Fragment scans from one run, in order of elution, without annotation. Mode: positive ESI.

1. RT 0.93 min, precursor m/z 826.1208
188.0706 27%
203.0529 10%
205.0956 15%
622.0273 100%
623.0326 16%
644.0031 5%

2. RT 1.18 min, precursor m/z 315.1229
105.0348 34%
149.0599 100%
150.0647 12%

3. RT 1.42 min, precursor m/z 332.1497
105.0348 38%
106.0366 6%
149.0601 100%
150.0628 11%

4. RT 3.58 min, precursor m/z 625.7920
477.9888 4%
540.0057 11%
541.0083 9%
558.0157 5%
622.0295 61%
623.0319 100%
624.0338 20%

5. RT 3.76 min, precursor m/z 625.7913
477.9885 5%
540.0063 10%
541.0101 7%
558.0135 4%
622.0286 57%
623.0317 100%
624.0338 17%

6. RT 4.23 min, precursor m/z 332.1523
105.0328 27%
106.0370 5%
149.0598 100%
150.0636 9%

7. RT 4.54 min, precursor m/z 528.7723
85.0320 4%
161.1339 7%
416.3592 8%
417.3532 4%
447.7487 5%
457.2094 8%
457.7081 8%
519.7726 12%
520.2728 15%
528.7711 100%

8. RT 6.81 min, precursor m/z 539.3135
86.0980 8%
104.1075 44%
146.9816 15%
184.0740 16%
337.2052 9%
337.2755 20%
483.2484 100%
484.2482 10%
502.3304 13%
539.3135 8%

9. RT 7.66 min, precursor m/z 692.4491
133.0853 6%
180.1405 8%
184.0732 100%
185.0747 9%
278.1154 7%
352.1499 10%
513.3603 9%
614.3851 18%
637.3528 10%
692.4509 15%

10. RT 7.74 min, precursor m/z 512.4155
89.0609 47%
133.0869 100%
177.1136 22%
221.1415 15%
239.1505 13%
283.1744 13%
327.1989 74%
502.3233 17%

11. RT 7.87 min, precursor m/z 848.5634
184.0735 100%
185.0764 7%
848.5661 20%

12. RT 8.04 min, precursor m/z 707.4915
184.0739 12%
365.1356 1%
678.4773 2%
705.4923 1%
707.4936 100%

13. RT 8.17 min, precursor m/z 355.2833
317.1612 5%
335.1908 11%
355.2831 100%

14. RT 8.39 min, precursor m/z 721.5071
184.0728 16%
185.0787 3%
551.5074 26%
552.5032 5%
578.5195 3%
721.5090 100%

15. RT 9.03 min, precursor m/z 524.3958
184.0720 6%
522.5978 100%

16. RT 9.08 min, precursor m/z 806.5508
146.9800 8%
184.0739 100%
185.0781 6%
627.5322 5%
751.5294 8%
806.5536 11%

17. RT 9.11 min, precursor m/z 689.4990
184.0712 5%
353.2277 8%
354.2309 2%
409.2584 7%
410.2613 3%
686.4737 5%
687.4780 8%
689.4968 100%

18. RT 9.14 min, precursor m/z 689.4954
184.0752 2%
337.2712 1%
353.2299 5%
354.2447 1%
409.2573 3%
410.2616 1%
493.3790 1%
686.4707 4%
687.4772 5%
689.4961 100%

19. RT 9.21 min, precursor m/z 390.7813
119.0852 11%
125.0010 15%
184.0735 100%
185.0781 8%

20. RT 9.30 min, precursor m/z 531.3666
195.0973 5%
529.4058 12%
531.3642 100%

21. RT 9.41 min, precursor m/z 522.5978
184.0742 3%
270.3219 2%
381.3351 2%
522.5978 100%

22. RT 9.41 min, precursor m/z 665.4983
262.2530 3%
313.2762 3%
353.2271 6%
409.2561 6%
491.3585 3%
622.0242 7%
663.4212 2%
663.4756 5%
665.4958 100%

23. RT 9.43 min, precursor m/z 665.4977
184.0705 2%
262.2533 4%
337.1068 3%
353.2307 3%
409.2529 4%
622.0270 5%
663.4459 2%
663.4996 2%
665.4966 100%

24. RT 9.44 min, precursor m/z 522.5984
184.0748 3%
270.3170 3%
381.3151 2%
520.5778 3%
522.5977 100%

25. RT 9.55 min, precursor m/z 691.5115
184.0733 15%
260.2390 9%
261.2347 3%
353.2300 4%
409.2574 7%
595.4686 7%
687.4791 3%
688.4860 9%
689.4921 35%
691.5118 100%

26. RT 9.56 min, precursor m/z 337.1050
298.3106 100%
299.3146 14%
337.1086 12%

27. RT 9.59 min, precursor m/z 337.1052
256.2609 6%
298.3105 100%
299.3138 18%
337.1064 25%

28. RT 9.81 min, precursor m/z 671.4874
184.0733 26%
185.0754 2%
335.2174 12%
337.2782 5%
391.2497 4%
528.4756 3%
546.4962 3%
669.4600 15%
669.9351 11%
671.4858 100%

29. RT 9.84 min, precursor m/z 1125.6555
163.0580 1%
337.2729 6%
338.2727 4%
339.2853 2%
600.5046 3%
617.5159 2%
618.5168 2%
845.4162 2%
846.4017 1%
1125.6561 100%

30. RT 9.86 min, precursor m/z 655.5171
179.1805 11%
257.2280 13%
274.2519 22%
275.2569 6%
334.3108 29%
512.4820 55%
513.4850 21%
530.4940 100%
531.4971 41%
532.4989 9%

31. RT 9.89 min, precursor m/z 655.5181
257.2270 11%
274.2531 18%
334.3098 25%
335.3156 7%
512.4851 56%
513.4867 26%
530.4910 100%
531.4949 41%
532.4977 8%
637.5084 6%

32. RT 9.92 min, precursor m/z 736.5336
184.0727 1%
554.5150 1%
572.5255 1%
574.4912 1%
575.4968 1%
592.5046 1%
597.4836 1%
619.4692 1%
717.4513 1%
736.5336 100%

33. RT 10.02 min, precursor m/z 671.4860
184.0732 4%
335.2198 8%
337.2340 2%
337.2704 1%
391.2483 5%
533.4559 3%
575.5006 2%
581.3772 2%
669.4658 2%
671.4854 100%

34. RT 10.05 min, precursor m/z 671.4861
184.0742 3%
335.2185 8%
336.2268 2%
337.2360 2%
337.2720 4%
391.2460 5%
581.3793 2%
582.3864 2%
669.4737 2%
671.4857 100%

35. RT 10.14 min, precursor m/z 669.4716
227.1300 15%
333.2045 7%
334.2073 5%
335.2202 6%
339.2874 5%
389.2308 6%
622.0299 8%
623.4300 10%
667.4069 10%
669.4684 100%

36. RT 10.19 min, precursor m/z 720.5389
184.0740 6%
313.2698 3%
551.5030 5%
576.5152 3%
577.5151 7%
717.5137 3%
720.5399 100%

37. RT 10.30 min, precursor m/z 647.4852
313.2776 2%
335.2217 6%
336.2165 2%
337.1039 21%
338.1187 2%
339.2850 2%
391.2393 4%
392.2469 3%
645.4668 3%
647.4851 100%

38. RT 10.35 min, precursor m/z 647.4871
313.2695 3%
335.2189 10%
336.2183 2%
337.1061 22%
337.2400 2%
391.2463 7%
392.2482 3%
533.3918 3%
645.4718 3%
647.4865 100%

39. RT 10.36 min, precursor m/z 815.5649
146.9804 6%
184.0737 100%
505.3340 4%
647.4809 5%
812.6053 5%
815.5590 62%

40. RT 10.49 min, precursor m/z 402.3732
132.0815 16%
133.0870 6%
150.0905 82%
151.0965 8%
402.3730 100%

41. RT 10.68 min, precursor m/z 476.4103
151.0740 29%
165.0560 12%
165.0912 10%
167.0706 100%
179.0721 12%
193.0854 23%
207.1015 21%
221.1161 12%
431.3516 65%
432.3552 31%

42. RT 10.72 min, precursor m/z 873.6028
184.0735 4%
186.1236 2%
447.2929 3%
563.3865 3%
575.5026 23%
576.5075 4%
679.4693 3%
737.4982 3%
871.6172 2%
873.6019 100%

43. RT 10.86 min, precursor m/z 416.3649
150.0679 16%
151.0755 100%
152.0802 13%
177.0912 5%
191.1073 15%
416.3642 16%

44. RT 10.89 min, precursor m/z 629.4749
277.2155 2%
313.2714 4%
315.1240 1%
317.2089 22%
318.2094 3%
339.2887 1%
373.2333 9%
374.2350 2%
585.5259 1%
629.4759 100%

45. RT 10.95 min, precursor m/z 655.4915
317.2094 20%
318.2122 5%
319.2170 2%
337.0989 3%
337.2778 2%
338.1025 4%
339.2854 3%
373.2340 9%
374.2468 3%
655.4904 100%

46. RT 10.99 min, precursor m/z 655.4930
163.1505 13%
319.2290 18%
337.1086 24%
337.2723 30%
338.1093 24%
339.2896 50%
353.2677 13%
601.5184 46%
602.5234 23%
655.4895 100%

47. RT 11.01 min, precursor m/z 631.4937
97.0858 6%
313.2734 7%
319.2247 10%
337.2743 6%
585.5349 5%
628.7531 6%
629.0936 5%
629.4764 18%
629.5538 11%
631.4913 100%

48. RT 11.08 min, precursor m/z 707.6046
101.0728 13%
365.1417 11%
705.5414 5%
705.5900 11%
705.7916 6%
707.6040 100%

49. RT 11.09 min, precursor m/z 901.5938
229.1436 4%
305.9795 4%
417.2457 5%
475.2845 6%
533.3301 4%
591.3741 7%
601.5232 4%
707.4526 5%
899.1194 4%
901.5972 100%

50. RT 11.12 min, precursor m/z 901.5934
87.0436 4%
157.1244 5%
305.9800 12%
417.2464 4%
533.3351 5%
601.5211 6%
649.4191 6%
650.4129 6%
784.4822 5%
901.5987 100%

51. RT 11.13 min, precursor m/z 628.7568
313.2778 6%
314.2772 6%
319.2257 7%
365.1385 4%
447.2955 4%
467.3133 5%
563.3720 6%
585.5340 4%
621.4198 4%
628.7585 100%

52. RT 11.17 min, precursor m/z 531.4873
531.3782 9%
531.4855 100%

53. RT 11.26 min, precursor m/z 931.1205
157.1242 4%
164.0086 18%
599.5082 5%
621.4899 7%
649.4125 6%
719.4592 7%
762.5031 39%
763.5121 16%
928.1384 4%
931.1204 100%

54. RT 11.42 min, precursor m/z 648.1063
117.0912 2%
337.1046 25%
389.2492 3%
409.2602 3%
447.2950 4%
475.2757 2%
505.3387 3%
563.3672 2%
632.7552 2%
648.1059 100%

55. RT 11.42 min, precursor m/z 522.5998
270.3162 3%
506.5261 3%
520.5855 2%
522.5991 100%

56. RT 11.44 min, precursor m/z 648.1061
337.1051 30%
338.1097 4%
380.2569 3%
389.2527 4%
438.2889 4%
447.2874 4%
505.3355 3%
563.3740 3%
621.4196 3%
648.1067 100%

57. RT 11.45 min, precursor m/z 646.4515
157.1050 15%
337.1037 100%
351.2218 17%
389.2547 18%
409.2704 26%
447.2912 34%
467.3073 25%
505.3319 38%
533.3337 21%
563.3773 18%

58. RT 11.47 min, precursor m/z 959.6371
87.0458 4%
533.3393 5%
591.3687 5%
649.4294 6%
765.5078 5%
823.5432 4%
901.7189 7%
957.1568 3%
957.6667 6%
959.6390 100%

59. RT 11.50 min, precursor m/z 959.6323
87.0456 5%
99.0720 4%
447.3011 5%
591.3750 5%
649.4211 7%
707.4626 6%
708.4443 6%
765.4971 10%
957.6750 7%
959.6380 100%

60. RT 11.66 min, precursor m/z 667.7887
157.1046 3%
409.2704 6%
467.3112 3%
496.3299 3%
496.8286 3%
622.4182 3%
651.4424 3%
651.7718 3%
652.1046 3%
667.7861 100%

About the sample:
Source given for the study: food metagenome
Acquired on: maXis
Preparation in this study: Standard ethanol extraction of food; C18 reversed-phase UHPLC, Bruker maXis Impact, positive polarity LC-MS/MS.
Method: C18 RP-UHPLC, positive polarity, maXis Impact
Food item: dried chickpea snack
Material: food
Extract: ethanol
Title: GFOP - Food - Plate9 complex
Tags: Global FoodOmics, GFOP, food, complex, metabolome, microbiome
